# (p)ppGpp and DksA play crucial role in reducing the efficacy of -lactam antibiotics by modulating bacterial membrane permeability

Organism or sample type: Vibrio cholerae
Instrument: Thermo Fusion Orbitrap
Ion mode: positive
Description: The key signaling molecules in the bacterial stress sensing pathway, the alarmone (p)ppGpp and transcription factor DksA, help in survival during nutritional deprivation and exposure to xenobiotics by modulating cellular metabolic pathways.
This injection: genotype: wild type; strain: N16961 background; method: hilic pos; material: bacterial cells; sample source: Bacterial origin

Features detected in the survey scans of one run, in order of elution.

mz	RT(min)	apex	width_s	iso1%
339.239	6.15	3.9e4	7	-
422.036	6.15	3.8e4	12	-
371.316	6.15	2.7e4	62	-
690.125	6.15	2.3e4	7	-
169.134	6.15	1.8e4	190	-
391.284	6.15	1.5e4	115	-
280.097	6.15	1.4e4	215	-
235.190	6.15	1.0e4	230	-
349.067	6.18	7.4e4	9	-
331.054	6.18	6.3e4	7	-
360.150	6.18	5.4e4	7	-
556.025	6.18	4.2e4	11	-
733.090	6.18	3.7e4	9	-
244.129	6.18	3.2e4	7	-
658.056	6.18	3.0e4	9	-
230.943	6.18	2.2e4	12	-
217.107	6.18	1.3e4	76	-
208.133	6.18	1.2e4	35	-
277.103	6.21	8.3e4	7	-
173.092	6.21	8.2e4	7	-
695.134	6.21	7.5e4	7	23
558.040	6.21	7.5e4	7	-
362.999	6.21	7.2e4	11	-
266.088	6.21	6.7e4	12	-
621.842	6.21	6.3e4	9	65
129.066	6.21	5.5e4	9	-
232.959	6.21	5.0e4	11	-
331.045	6.21	4.7e4	9	-
408.008	6.21	4.3e4	11	-
400.955	6.21	4.2e4	12	-
342.070	6.21	3.9e4	9	-
595.996	6.21	3.8e4	7	-
210.977	6.21	3.7e4	9	-
497.057	6.21	3.6e4	7	-
672.106	6.21	3.4e4	7	-
710.062	6.21	3.3e4	7	-
315.059	6.21	3.2e4	7	-
246.110	6.21	2.9e4	14	-
616.045	6.21	2.6e4	7	-
257.053	6.21	2.6e4	9	-
